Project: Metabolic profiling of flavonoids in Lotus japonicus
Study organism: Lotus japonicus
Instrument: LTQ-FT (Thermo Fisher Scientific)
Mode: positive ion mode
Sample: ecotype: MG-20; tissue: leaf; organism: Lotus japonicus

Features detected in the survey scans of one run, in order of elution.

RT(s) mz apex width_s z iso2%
3166 439.9608 2.0e4 8 - -
3166 482.9703 1.9e4 4 - -
3166 408.9991 1.7e4 4 - -
3167 1113.0947 8.5e4 6 1 -
3167 1123.6850 7.2e4 4 - -
3167 1111.0973 6.7e4 5 - -
3167 810.8918 6.6e4 4 - -
3167 922.9236 6.4e4 7 1 -
3167 551.3553 5.9e4 7 2 -
3167 817.9671 2.8e4 5 - -
3167 405.2059 2.3e4 7 - -
3167 625.2791 2.3e4 9 1 -
3168 311.9976 5.1e4 11 - -
3174 260.1144 1.8e4 14 - -
3186 1102.7034 3.8e4 3 - -
3190 820.9958 3.2e4 23 - -
3190 479.9940 2.0e4 13 - -
3191 482.9858 9.3e4 8 1 -
3191 672.1426 3.4e4 8 - -
3193 531.2968 4.9e4 14 1 -
3193 378.0443 3.9e4 9 - -
3196 821.0360 2.3e4 21 - -
3199 817.9891 5.6e4 6 - -
3199 531.2767 4.0e4 4 - -
3199 819.9865 2.8e4 6 - -
3199 676.1288 2.8e4 6 - -
3199 1123.6782 2.1e4 7 - -
3199 816.9596 1.9e4 5 1 -
3199 675.1356 1.6e4 15 - -
3199 609.2667 1.6e4 4 1 -
3202 311.9966 1.7e4 7 - -
3204 818.9838 8.8e4 6 - -
3204 478.9876 7.7e4 9 - -
3204 482.9826 5.1e4 13 - -
3204 308.0014 3.2e4 6 - -
3204 376.0391 2.1e4 6 - -
3204 378.0361 2.1e4 6 - -
3205 812.9927 6.3e4 7 - -
3205 531.2770 4.5e4 9 - -
3205 1101.6976 3.8e4 13 - -
3205 309.9985 3.4e4 9 - -
3205 820.9810 3.1e4 6 1 -
3205 481.9886 1.7e4 7 - -
3205 816.9615 1.6e4 9 1 57
3208 820.9979 3.4e4 10 - -
3208 1101.7293 2.2e4 12 1 -
3216 308.0024 7.2e4 16 1 82
3216 311.9962 2.1e4 7 1 -
3216 609.2697 1.8e4 12 1 -
3216 814.9661 2.0e4 4 1 -
3216 609.2654 1.6e4 6 1 -
3218 841.3812 1.8e4 14 1 -
3220 376.0400 4.2e4 13 - -
3220 625.2796 1.9e4 14 - -
3224 531.2788 5.6e4 7 - -
3224 672.1373 3.3e4 13 - -
3224 481.9898 2.9e4 13 - -
3224 676.1325 2.5e4 22 - -
3224 611.2911 1.8e4 13 - -
3228 1101.7065 4.7e4 17 1 23
3228 816.9624 1.7e4 11 1 10
3229 812.9965 8.6e4 8 1 -
3229 484.9813 1.7e4 20 - -
3230 482.9840 8.7e4 5 - -
3230 308.0022 7.2e4 4 - -
3230 674.1351 4.5e4 8 - -
3230 376.0401 4.4e4 5 1 98
3230 533.2769 2.0e4 8 - -
3235 818.0254 4.5e4 8 - -
3235 376.0462 3.7e4 5 - -
3236 308.0046 6.8e4 9 1 88
3238 311.9960 1.8e4 6 - -
3238 484.9813 1.6e4 17 - -
3239 531.2798 4.8e4 8 - -
3239 376.0408 3.9e4 8 1 102
3239 820.9856 3.5e4 10 - -
3239 672.1383 3.1e4 5 - -
3239 533.2773 2.1e4 5 - -
3239 625.2861 1.6e4 8 - -
3240 674.1362 4.6e4 16 - -
3240 676.1337 2.3e4 8 - -
3240 481.9896 2.2e4 8 - -
3240 311.9969 2.0e4 8 - -
3243 1101.7051 6.4e4 6 1 -
3243 308.0019 6.1e4 8 - -
3243 814.9658 2.1e4 7 1 89
3244 815.9955 6.9e4 20 - -
3248 811.4531 6.2e4 8 - -
3251 818.0013 5.3e4 8 - -
3251 672.1363 3.4e4 7 1 -
3251 820.9831 3.1e4 7 - -
3251 311.9981 1.8e4 10 - -
3251 479.9920 1.7e4 6 - -
3252 482.9964 9.6e4 14 - -
3254 818.9821 8.7e4 6 - -
3254 674.1319 4.0e4 15 - -
3254 814.9624 1.6e4 8 - -
3257 310.0060 3.7e4 9 - -
3257 816.0504 3.7e4 12 - -
3260 819.0007 9.5e4 9 - -
3260 820.9999 3.3e4 6 - -
3261 531.2766 3.6e4 5 - -
3262 1102.7044 2.9e4 5 - -
3263 812.9942 8.8e4 13 1 -
3263 482.9839 7.9e4 13 - -
3263 531.2795 5.3e4 23 1 -
3263 674.1333 5.2e4 10 - -
3263 308.0016 4.6e4 3 - -
3263 378.0375 4.1e4 17 - -
3263 820.9826 3.7e4 10 1 -
3263 676.1314 2.7e4 12 - -
3263 481.9890 2.4e4 4 - -
3263 625.2783 2.1e4 11 1 -
3263 816.9624 2.0e4 16 1 51
3263 841.3786 1.8e4 9 2 -
3263 484.9805 1.7e4 8 - -
3263 611.2896 1.6e4 5 - -
3267 1101.7017 4.5e4 10 - -
3267 609.2695 1.8e4 14 - -
3267 484.9811 1.6e4 6 1 -
3268 610.2881 9.9e4 13 - -
3268 811.4221 7.3e4 18 - -
3268 675.1372 1.6e4 9 - -
3269 309.9994 5.9e4 13 1 28
3269 479.9978 1.8e4 26 - -
3269 810.4084 1.6e4 7 2 -
3276 308.0023 6.4e4 5 1 97
3276 815.9990 6.2e4 8 - -
3276 531.2794 4.6e4 9 - -
3276 674.1363 4.4e4 6 1 -
3276 376.0404 4.2e4 7 1 94
3276 625.2809 2.0e4 9 - -
3276 311.9966 1.9e4 6 - -
3276 841.3837 1.8e4 5 2 -
3276 484.9822 1.6e4 6 - -
3277 672.1364 3.3e4 19 1 -
3277 533.2764 2.2e4 21 - -
3284 478.9898 1.0e5 8 - -
3284 482.9850 8.1e4 8 - -
3285 609.2687 1.6e4 10 - -
3286 1101.7026 4.3e4 19 - -
3286 533.2763 2.0e4 7 - -
3287 811.4223 6.6e4 8 - -
3287 308.0019 5.9e4 4 1 90
3287 674.1370 4.5e4 8 1 -
3287 531.2780 4.4e4 7 - -
3287 376.0397 3.6e4 4 1 93
3287 625.2788 2.0e4 7 1 -
3287 481.9892 1.8e4 7 - -
3287 311.9967 1.8e4 8 - -
3287 816.9624 1.7e4 16 - -
3292 814.9652 1.7e4 11 - -
3292 841.3793 1.6e4 10 - -
3292 672.1364 3.4e4 9 - -
3296 821.0112 2.9e4 14 - -
3296 481.9972 2.6e4 14 - -
3297 308.0036 7.5e4 13 1 -
3297 311.9976 2.3e4 5 - -
3299 531.2880 4.4e4 18 1 -
3299 376.0438 4.2e4 8 1 102
3299 674.1486 3.9e4 8 1 -
3299 672.1515 2.6e4 8 - -
3299 479.9995 1.6e4 8 - -
3301 814.9620 1.7e4 6 - -
3305 812.9938 8.6e4 3 - -
3305 309.9988 5.6e4 6 - -
3307 1101.7052 4.4e4 7 1 -
3307 924.9197 1.6e4 7 - -
3310 812.9977 9.0e4 5 1 -
3310 308.0020 6.7e4 4 1 100
3310 531.2792 4.9e4 5 - -
3310 376.0402 4.5e4 5 1 89
3310 672.1375 3.4e4 10 - -
3310 676.1319 2.3e4 13 - -
3310 311.9973 2.3e4 10 - -
3310 533.2765 2.2e4 13 1 -
3310 625.2799 2.0e4 8 1 -
3310 841.3817 1.9e4 8 2 -
3310 484.9820 1.7e4 5 1 -
3310 816.9654 1.6e4 7 1 -
3311 674.1369 4.6e4 5 - -
3314 610.3021 8.2e4 12 - -
3314 531.2884 4.5e4 12 - -
3314 816.0216 4.4e4 12 - -
3314 672.1570 2.0e4 6 - -
3315 310.0017 5.9e4 10 1 32
3315 376.0471 4.0e4 12 - -
3317 818.9825 9.2e4 6 - -
3317 812.9920 6.5e4 8 1 25
3317 674.1315 3.3e4 5 - -
3317 308.0013 2.8e4 5 - -
3317 309.9983 2.3e4 5 1 81
3318 478.9900 1.0e5 4 - -
3318 531.2797 4.2e4 6 - -
3318 378.0380 4.2e4 4 - -
3318 810.4101 1.8e4 10 1 -
3322 482.9960 9.8e4 10 - -
3326 611.2982 1.6e4 10 - -
3327 309.9982 3.0e4 5 - -
3327 308.0011 3.0e4 7 - -
3327 378.0362 1.7e4 5 - -
3327 816.9600 1.5e4 3 - -
3331 813.0033 7.8e4 11 1 -
3331 672.1426 3.0e4 11 - -
3331 1101.7202 2.8e4 9 1 -
3331 676.1380 2.0e4 11 - -
3332 812.9937 8.1e4 13 1 -
3332 376.0400 3.7e4 5 - -
3332 820.9939 3.5e4 15 1 -
3332 1102.7046 2.6e4 24 - -
3332 811.9233 2.2e4 21 - -
3332 625.2780 2.1e4 24 1 -
3333 308.0025 6.7e4 11 1 95
3333 378.0366 3.7e4 8 1 -
3333 311.9966 2.0e4 15 - -
3334 811.4298 7.1e4 11 - -
3334 674.1401 4.1e4 11 - -
3340 813.0295 4.8e4 17 - -
3340 811.9555 2.0e4 15 - -
3342 308.0017 5.2e4 5 - -
3342 676.1313 2.3e4 26 - -
3345 818.9817 7.3e4 8 - -
3346 811.4236 6.6e4 5 - -
3346 674.1354 4.6e4 9 - -
3350 813.0042 7.5e4 16 1 -
3350 816.0053 6.4e4 12 - -
3350 376.0409 4.0e4 16 - -
3350 820.9942 3.4e4 12 1 -
3350 811.9329 2.4e4 16 - -
3350 1101.7232 2.0e4 16 - -
3350 479.9945 1.8e4 9 - -
3350 841.3913 1.8e4 13 2 -
3350 484.9844 1.7e4 19 - -
3351 378.0378 4.2e4 8 - -
3352 308.0010 3.1e4 7 - -
3356 820.9963 3.3e4 5 - -
3361 810.3923 2.0e4 10 1 -
3362 842.3804 1.8e4 12 1 -
3363 531.2793 9.5e4 7 - -
3363 378.0374 6.8e4 9 - -
3363 304.6435 2.1e4 22 2 -
3364 376.0403 6.5e4 11 - -
3367 478.9856 7.5e4 8 - -
3367 813.9987 3.5e4 18 - -
3367 924.9165 2.5e4 7 - -
3367 1163.6220 1.7e4 7 - -
3369 308.0015 6.0e4 4 - -
3370 309.9990 9.2e4 4 - -
3370 674.1338 8.2e4 6 - -
3370 672.1368 5.3e4 4 1 -
3370 481.9894 4.4e4 4 - -
3370 533.2760 4.2e4 6 - -
3370 479.9920 3.6e4 4 - -
3370 841.3799 3.2e4 17 - -
3370 484.9811 3.0e4 4 - -
3370 311.9960 2.7e4 6 - -
3370 483.9870 2.5e4 4 - -
3370 816.9618 2.3e4 8 - -
3370 480.9768 1.7e4 4 - -
3375 821.0005 4.1e4 5 - -
3375 609.2711 3.0e4 35 1 -
3375 484.9868 2.8e4 6 - -
3377 609.2675 2.7e4 3 1 -
3377 810.3929 2.6e4 4 2 -
3377 311.9965 2.4e4 7 - -
3378 814.0012 3.7e4 13 - -
3381 611.2922 3.0e4 27 - -
3381 304.6431 2.1e4 15 - -
3381 841.8838 2.0e4 23 2 -
3381 821.9899 1.6e4 22 - -
3382 821.0031 3.9e4 8 - -
3382 540.6232 2.0e4 5 - -
3384 609.3153 4.8e4 9 - -
3386 816.9647 2.1e4 16 - -
3386 810.8963 2.0e4 19 1 -
3387 309.9994 1.0e5 10 - -
3387 376.0404 7.5e4 15 - -
3387 311.9967 3.3e4 17 1 -
3387 841.3823 2.8e4 24 - -
3387 380.0350 2.0e4 17 - -
3389 820.9967 3.9e4 3 - -
3389 540.6181 2.1e4 5 - -
3390 480.9776 2.1e4 10 - -
3392 815.9988 9.3e4 24 - -
3392 376.0403 6.8e4 12 - -
3392 479.9933 3.6e4 10 - -
3392 810.3933 2.6e4 17 - -
3392 304.6427 1.8e4 10 - -
3393 625.2801 2.2e4 17 - -
3393 673.1413 1.6e4 19 - -
3398 814.9650 1.8e4 5 - -
3401 816.0295 5.9e4 8 - -
3401 481.9987 5.0e4 17 - -
3406 308.0022 1.0e5 16 - -
3407 481.9888 3.4e4 8 - -
3408 810.3926 2.5e4 8 2 -
3408 816.9623 2.2e4 6 - -
3408 814.9654 2.0e4 7 - -
3410 821.0051 2.7e4 7 - -
3411 309.9992 1.0e5 18 - -
3414 311.9961 2.8e4 16 - -
3414 380.0337 1.6e4 7 - -
